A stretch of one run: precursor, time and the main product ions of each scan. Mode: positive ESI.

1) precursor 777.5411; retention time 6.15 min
mz, rel_int
184.0759, 39
319.2003, 16
478.2722, 15
478.3273, 235
502.2617, 16
502.3232, 139
575.4949, 44
575.5156, 21
640.2804, 18
649.4053, 39
649.4291, 66
737.4413, 43
758.5842, 52
777.5459, 999

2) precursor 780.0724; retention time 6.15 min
mz, rel_int
184.0727, 491
185.0791, 52
597.4824, 132
721.4540, 48
721.4848, 168
758.5707, 952
759.5764, 999
760.5817, 455

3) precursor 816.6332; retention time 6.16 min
mz, rel_int
184.0728, 151
758.5677, 999

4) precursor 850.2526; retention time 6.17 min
mz, rel_int
267.0040, 64
281.0460, 62
281.0534, 81
341.0154, 149
355.0728, 333
371.1012, 448
415.0311, 158
429.0816, 148
429.1047, 127
445.1296, 139
503.1097, 50
519.1408, 110
815.2269, 233
850.2496, 999

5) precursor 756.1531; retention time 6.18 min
mz, rel_int
86.0984, 47
125.0039, 42
184.0732, 999
753.5987, 42

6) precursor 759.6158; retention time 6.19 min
mz, rel_int
86.0988, 36
125.0006, 93
184.0733, 999
185.0760, 422
757.1429, 78

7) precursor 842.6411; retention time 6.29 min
mz, rel_int
184.0731, 143
784.5840, 999
842.6316, 287

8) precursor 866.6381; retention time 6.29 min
mz, rel_int
184.0726, 122
808.5844, 999
866.6353, 197

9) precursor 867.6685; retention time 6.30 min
mz, rel_int
184.0725, 127
784.5865, 249
808.5825, 77
809.5867, 999

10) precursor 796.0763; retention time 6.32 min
mz, rel_int
184.0733, 486
601.5140, 30
623.5037, 165
624.5001, 80
747.4924, 183
748.4885, 80
748.5183, 30
784.5850, 999
785.5879, 687
790.5747, 41
796.0670, 84

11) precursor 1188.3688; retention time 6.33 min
mz, rel_int
184.0723, 146
624.5064, 32
747.4844, 87
748.4980, 77
772.5795, 59
784.5876, 999
785.5895, 570
786.5901, 163
806.5689, 726
807.5692, 707
808.5813, 518
809.5845, 42
1188.3677, 554

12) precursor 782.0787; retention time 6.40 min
mz, rel_int
184.0737, 999
185.0639, 109
570.5303, 127
694.5134, 117
731.5974, 240
733.6340, 168
753.5747, 179
753.5916, 260
754.5756, 171
754.6156, 268
756.5325, 195
766.5892, 172
773.5894, 99
782.0694, 294

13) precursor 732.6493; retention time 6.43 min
mz, rel_int
125.0000, 34
184.0732, 999
185.0763, 253
714.5999, 68

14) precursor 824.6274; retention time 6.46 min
mz, rel_int
184.0736, 442
185.0772, 71
766.5751, 999

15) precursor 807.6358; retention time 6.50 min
mz, rel_int
184.0726, 348
185.0752, 13
624.5078, 62
748.4946, 111
782.5687, 18
807.6297, 999

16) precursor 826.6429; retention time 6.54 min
mz, rel_int
184.0732, 232
766.1163, 39
766.6087, 77
768.5914, 999
768.6380, 31

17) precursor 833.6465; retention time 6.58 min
mz, rel_int
184.0726, 347
628.5452, 24
650.5251, 171
760.5872, 519
774.5065, 203
810.6200, 79
833.6541, 999

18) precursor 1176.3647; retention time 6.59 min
mz, rel_int
184.0727, 81
723.5136, 92
760.5894, 559
761.5861, 237
762.5859, 75
782.5762, 281
794.5898, 74
795.6238, 140
796.5737, 234
796.6177, 110
797.6180, 96
810.6011, 100
832.5858, 160
1176.3615, 999

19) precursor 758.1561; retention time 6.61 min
mz, rel_int
125.0003, 30
184.0733, 999

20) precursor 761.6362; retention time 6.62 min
mz, rel_int
125.0004, 72
184.0731, 999
185.0760, 409
759.1506, 75

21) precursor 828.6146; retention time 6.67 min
mz, rel_int
184.0734, 159
769.4795, 7
769.5281, 7
770.6014, 107
772.5809, 5
786.6089, 5
828.6121, 999

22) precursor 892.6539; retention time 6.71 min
mz, rel_int
184.0712, 235
526.3220, 107
608.2983, 138
810.5813, 160
832.5660, 40
834.5889, 804
835.6292, 162
836.6168, 135
836.6495, 81
874.6719, 297
892.6633, 999

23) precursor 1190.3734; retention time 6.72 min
mz, rel_int
184.0738, 111
749.5132, 83
760.5932, 31
786.6006, 801
787.6072, 261
788.6154, 144
797.6023, 32
808.5804, 999
808.6390, 32
809.5971, 65
810.5944, 103
810.6295, 32
832.5750, 66
1190.3781, 242

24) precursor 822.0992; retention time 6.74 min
mz, rel_int
86.1011, 31
184.0739, 999
185.0739, 111
650.5144, 48
773.5020, 53
774.5002, 40
808.5839, 40
810.6015, 862
811.5911, 175
811.6163, 229
822.0901, 59

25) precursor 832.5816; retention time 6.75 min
mz, rel_int
146.9833, 6
184.0723, 7
627.5388, 12
649.5195, 148
773.5087, 141
810.5968, 8
811.5967, 5
832.5795, 999

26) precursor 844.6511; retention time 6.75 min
mz, rel_int
184.0729, 153
786.6021, 999
844.6465, 269

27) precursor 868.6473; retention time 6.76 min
mz, rel_int
184.0736, 115
810.6010, 999
868.6495, 163

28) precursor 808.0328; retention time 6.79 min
mz, rel_int
184.0726, 543
185.0755, 38
625.5145, 111
749.5137, 157
786.6016, 962
787.6066, 999
788.6016, 152
788.6316, 70
789.6171, 37

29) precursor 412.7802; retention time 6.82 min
mz, rel_int
86.0985, 40
110.9772, 57
319.1939, 999
323.2224, 49
412.7802, 288

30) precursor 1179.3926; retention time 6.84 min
mz, rel_int
184.0731, 72
744.5927, 50
749.5087, 73
774.6073, 60
775.6148, 37
786.6025, 999
787.6223, 116
794.5901, 47
797.5922, 61
808.5782, 75
809.5938, 47

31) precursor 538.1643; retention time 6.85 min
mz, rel_int
147.0652, 169
148.0687, 25
149.0647, 174
264.2681, 50
281.0506, 441
282.0483, 255
283.0496, 666
328.9629, 166
343.0131, 57
417.0277, 42
417.0455, 31
505.1124, 367
521.1334, 280
538.1605, 999

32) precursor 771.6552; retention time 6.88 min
mz, rel_int
184.0735, 999
628.5400, 81
629.5425, 77
630.5455, 381
753.6295, 34

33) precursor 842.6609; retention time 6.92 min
mz, rel_int
184.0733, 174
459.2178, 15
739.4604, 50
782.4988, 101
782.5363, 16
783.5220, 19
783.5429, 22
786.5992, 491
842.6560, 999

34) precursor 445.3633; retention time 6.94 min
mz, rel_int
135.1143, 34
139.0804, 34
145.1039, 70
149.1302, 71
165.0902, 37
231.1400, 44
307.3017, 228
409.3408, 117
427.3451, 359
445.3662, 999

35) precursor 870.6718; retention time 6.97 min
mz, rel_int
184.0736, 104
812.6182, 999
870.6686, 197

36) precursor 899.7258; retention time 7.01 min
mz, rel_int
184.0731, 128
219.1756, 43
317.2877, 38
812.6163, 999
817.5804, 42

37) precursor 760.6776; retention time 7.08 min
mz, rel_int
125.0001, 37
184.0730, 999
185.0767, 290
742.6304, 87

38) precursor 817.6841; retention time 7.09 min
mz, rel_int
184.0732, 380
465.3485, 36
634.4970, 13
740.6016, 18
758.5215, 53
759.5729, 27
759.6376, 420
817.6813, 999

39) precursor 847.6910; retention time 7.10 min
mz, rel_int
184.0733, 206
788.6176, 71
789.6178, 999

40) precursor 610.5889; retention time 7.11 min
mz, rel_int
59.0642, 193
311.2468, 15
312.2613, 64
313.2649, 49
337.2760, 19
338.2774, 60
339.2783, 21
339.2920, 31
355.0720, 16
534.5316, 38
573.4883, 13
575.4933, 282
593.5058, 38
610.5887, 999

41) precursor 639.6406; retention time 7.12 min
mz, rel_int
88.1144, 647
264.2714, 167
454.1168, 32
510.1822, 75
510.2826, 34
534.5179, 243
534.5411, 77
552.5276, 141
566.2564, 80
566.3399, 48
622.2723, 37
622.3132, 650
622.4229, 200
639.6340, 999

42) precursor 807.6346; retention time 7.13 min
mz, rel_int
184.0748, 13
504.3480, 16
506.2996, 6
506.3579, 20
579.5381, 9
605.5589, 9
624.5679, 116
748.5619, 186
788.6115, 7
807.6302, 999

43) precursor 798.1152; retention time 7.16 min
mz, rel_int
184.0732, 999
185.0754, 103
624.5688, 47
627.5389, 41
748.5434, 52
748.5836, 40
785.6307, 39
785.6577, 151
788.6185, 621
789.6140, 406
790.6194, 57

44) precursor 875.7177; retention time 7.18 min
mz, rel_int
184.0747, 150
788.6171, 999

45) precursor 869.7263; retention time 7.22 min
mz, rel_int
184.0739, 183
811.6682, 999
869.7177, 132

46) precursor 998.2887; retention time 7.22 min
mz, rel_int
223.0634, 35
266.9994, 37
281.0491, 72
341.0166, 88
355.0704, 214
371.0998, 247
415.0360, 23
429.0902, 177
445.1218, 97
503.1089, 98
519.1470, 29
963.2423, 65
963.2747, 46
998.2907, 999

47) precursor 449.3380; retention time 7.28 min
mz, rel_int
59.0630, 999
88.1179, 78

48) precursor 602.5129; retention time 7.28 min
mz, rel_int
88.1143, 999

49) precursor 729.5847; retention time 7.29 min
mz, rel_int
184.0750, 47
294.3123, 43
337.2748, 952
338.2778, 999
339.2885, 102
340.2920, 77
392.2952, 510
393.2980, 498
460.2815, 54
461.2832, 76
570.5353, 53
587.5375, 47
588.5454, 488
711.5554, 91

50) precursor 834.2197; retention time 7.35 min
mz, rel_int
184.0740, 103
266.9949, 56
281.0500, 97
341.0185, 54
355.0717, 235
371.1028, 321
429.0847, 97
445.1194, 83
447.1069, 56
650.5862, 120
774.5760, 107
775.6595, 135
795.6429, 38
834.2198, 999

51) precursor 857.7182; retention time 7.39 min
mz, rel_int
184.0727, 180
797.6386, 92
799.6646, 999
857.7148, 188

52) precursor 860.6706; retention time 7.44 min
mz, rel_int
184.0728, 154
441.2849, 46
773.6374, 174
801.5295, 51
802.6366, 999

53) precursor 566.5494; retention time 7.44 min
mz, rel_int
224.2404, 40
236.2392, 388
252.2715, 71
254.2486, 77
264.2678, 236
282.2810, 56
518.5134, 51
530.5336, 159
548.5362, 999

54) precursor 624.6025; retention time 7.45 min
mz, rel_int
59.0634, 136
263.2354, 103
325.2403, 91
327.2501, 999
379.2837, 255
407.3410, 102
435.3493, 255
491.4076, 537
519.4273, 87
547.4636, 99
589.5055, 752
589.5226, 476
607.5134, 94
624.6105, 727

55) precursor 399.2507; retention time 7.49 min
mz, rel_int
59.0617, 36
141.0876, 113
199.0671, 234
338.9712, 415
399.2490, 999

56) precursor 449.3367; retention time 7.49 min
mz, rel_int
59.0649, 959
162.9436, 197
366.2234, 49
419.3079, 920
419.7963, 158
449.3355, 999

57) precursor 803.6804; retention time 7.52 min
mz, rel_int
141.1386, 39
184.0730, 999
185.0745, 233
186.0761, 190
187.0807, 54
413.2688, 307
662.5344, 46
743.4895, 68
747.5266, 42
750.4801, 49
760.5200, 104
760.5571, 121
801.0875, 85

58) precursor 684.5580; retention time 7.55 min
mz, rel_int
311.2360, 97
339.2897, 333
429.1035, 76
498.2651, 137
551.3254, 260
554.3303, 231
555.3459, 58
611.3974, 380
649.5244, 612
663.4790, 126
667.4609, 999
667.4993, 63
667.5606, 63
684.5529, 826

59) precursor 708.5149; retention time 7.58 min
mz, rel_int
439.1800, 33
439.2104, 33
495.2707, 164
551.3289, 453
607.3933, 483
663.4182, 81
663.4512, 647
708.5104, 999

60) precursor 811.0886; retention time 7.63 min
mz, rel_int
626.5862, 132
627.5897, 649
750.5702, 91
751.5829, 999
808.0605, 31

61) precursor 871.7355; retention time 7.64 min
mz, rel_int
184.0733, 184
813.6870, 999
871.7425, 156

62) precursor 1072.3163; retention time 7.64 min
mz, rel_int
207.0383, 7
223.0648, 11
266.9959, 13
281.0519, 35
341.0188, 34
355.0716, 148
371.1031, 135
429.0898, 109
445.1218, 91
503.1095, 38
519.1428, 20
1021.2263, 7
1037.2732, 87
1072.3033, 999

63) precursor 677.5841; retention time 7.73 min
mz, rel_int
59.0638, 227
369.3490, 7
379.2797, 13
380.2916, 15
381.3066, 11
579.5326, 124
617.1646, 9
617.1866, 14
677.5834, 999

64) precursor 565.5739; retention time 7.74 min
mz, rel_int
281.2982, 999
282.2709, 215
282.2868, 787
299.2998, 295
310.3057, 675
327.3371, 154
548.3471, 798
548.4023, 299

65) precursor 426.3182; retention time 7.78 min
mz, rel_int
100.1143, 97
162.9454, 96
262.2544, 219
381.1454, 59
406.3222, 212
417.3132, 245
426.3235, 999

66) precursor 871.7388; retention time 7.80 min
mz, rel_int
184.0729, 179
811.6859, 31
813.6894, 999
871.7389, 167

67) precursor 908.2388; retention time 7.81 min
mz, rel_int
223.0623, 41
267.0020, 16
281.0497, 69
297.0856, 16
341.0215, 70
355.0706, 211
371.1038, 185
429.0893, 161
445.1203, 148
503.1025, 21
519.1620, 27
824.6910, 12
850.6808, 22
908.2430, 999

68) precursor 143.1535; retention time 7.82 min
mz, rel_int
59.0634, 130
59.0740, 43
60.0473, 39
83.0836, 24
84.0865, 129
101.1095, 300
102.0943, 238
102.1358, 20
143.1562, 999

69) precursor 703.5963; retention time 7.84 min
mz, rel_int
59.0652, 368
135.1169, 80
184.0737, 999
259.2550, 248
369.3497, 461
369.3745, 164
429.3707, 35

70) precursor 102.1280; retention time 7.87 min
mz, rel_int
58.0690, 78
60.0485, 672
60.0850, 129
74.0988, 54
84.0838, 21
102.1298, 999

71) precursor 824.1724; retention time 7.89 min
mz, rel_int
640.6011, 658
641.6028, 43
764.5915, 999
765.5933, 61

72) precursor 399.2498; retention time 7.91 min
mz, rel_int
199.0701, 205
299.1578, 284
299.1751, 50
338.9647, 71
399.2505, 999

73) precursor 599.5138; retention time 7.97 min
mz, rel_int
59.0635, 77
313.2817, 28
314.2831, 209
564.5012, 149
564.5236, 37
599.5219, 999

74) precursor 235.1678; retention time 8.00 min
mz, rel_int
179.1044, 163
218.1071, 135
235.1712, 999

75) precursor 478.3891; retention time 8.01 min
mz, rel_int
88.1135, 999
355.0699, 97
419.1984, 79
478.3955, 633

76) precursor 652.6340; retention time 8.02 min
mz, rel_int
355.2861, 999
355.3186, 193
379.2839, 528
381.2929, 228
407.3170, 202
435.3519, 447
463.3837, 96
519.4493, 224
547.4708, 496
575.4913, 502
617.5427, 686
617.5861, 110
634.6245, 224
652.6390, 750

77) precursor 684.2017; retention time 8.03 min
mz, rel_int
147.0661, 17
207.0336, 31
221.0860, 49
266.9975, 24
281.0516, 45
295.1015, 17
324.9905, 17
341.0181, 205
355.0731, 126
400.9920, 19
429.0914, 284
475.0031, 10
489.0660, 12
684.2048, 999

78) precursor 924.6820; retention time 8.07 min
mz, rel_int
629.4743, 7
741.6013, 72
741.6357, 10
839.6811, 26
864.6399, 11
865.5969, 136
865.6281, 80
924.6781, 999

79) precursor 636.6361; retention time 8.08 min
mz, rel_int
59.0677, 59
252.2707, 73
264.2646, 796
282.2776, 77
337.2723, 56
339.2869, 477
600.6080, 112
601.5181, 759
601.6011, 112
618.6185, 959
618.6501, 38
619.5474, 38
636.6332, 999

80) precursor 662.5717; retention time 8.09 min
mz, rel_int
269.2203, 70
287.2402, 146
341.3109, 638
361.2720, 98
627.5415, 897
645.5384, 560
645.5658, 87
662.5708, 999

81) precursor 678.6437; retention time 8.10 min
mz, rel_int
379.2849, 999
381.3033, 807
383.3223, 694
407.3215, 278
461.3671, 355
517.4318, 274
573.4827, 462
580.5262, 174
580.5465, 581
601.5074, 270
601.5255, 253
661.4333, 212
661.5500, 637
678.6429, 816

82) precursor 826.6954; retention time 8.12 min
mz, rel_int
184.0733, 290
654.6179, 153
778.6085, 293
815.7012, 999

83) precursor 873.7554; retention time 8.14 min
mz, rel_int
184.0733, 160
815.7010, 999
873.7512, 170

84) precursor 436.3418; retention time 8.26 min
mz, rel_int
71.0917, 72
149.0225, 999
167.0334, 110
279.1619, 95
376.0481, 220
391.2864, 958
391.3065, 168

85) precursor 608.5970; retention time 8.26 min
mz, rel_int
133.0851, 36
236.2357, 513
250.2508, 78
254.2481, 97
268.2682, 30
534.5170, 128
572.5688, 300
590.5845, 999
591.3561, 58
591.6097, 90
608.5901, 378

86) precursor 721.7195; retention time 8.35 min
mz, rel_int
59.0639, 279
88.1137, 453
264.2722, 374
369.3476, 673
370.3556, 999
451.2255, 435
580.5397, 404
604.6030, 360
619.5522, 208
620.5345, 313
622.6017, 209
630.6287, 368
686.5828, 329
721.7149, 916

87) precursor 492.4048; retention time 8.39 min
mz, rel_int
102.1276, 999
251.0501, 43
307.1089, 173
363.1656, 411
363.1774, 274
369.0148, 69
383.0269, 317
419.2333, 332
475.2812, 157
475.3059, 255
492.4014, 431

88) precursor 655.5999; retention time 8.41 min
mz, rel_int
59.0649, 106
282.2740, 465
300.2835, 103
355.2914, 149
381.2923, 174
382.2994, 522
383.3225, 77
409.3206, 160
438.3633, 435
550.4930, 278
578.5302, 95
637.6082, 300
637.6238, 999
637.6452, 250

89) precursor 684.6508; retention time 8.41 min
mz, rel_int
88.1146, 51
282.2811, 27
648.6190, 119
666.6366, 512
684.6428, 999

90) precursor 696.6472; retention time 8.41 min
mz, rel_int
74.0980, 102
135.1154, 37
264.2687, 51
265.2782, 70
293.2020, 62
369.3508, 681
567.3048, 48
579.5251, 99
581.5441, 999
605.6145, 284
623.3698, 45
623.6165, 45
651.6512, 63
661.5219, 46

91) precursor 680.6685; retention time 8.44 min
mz, rel_int
59.0641, 107
381.3026, 164
383.3151, 268
407.3172, 166
409.3278, 54
435.3425, 78
463.3819, 53
495.2625, 63
547.4660, 65
551.3257, 51
575.5049, 170
607.3876, 78
663.4496, 283
680.6638, 999

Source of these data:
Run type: pooled QC
Method: positive ion mode
Study: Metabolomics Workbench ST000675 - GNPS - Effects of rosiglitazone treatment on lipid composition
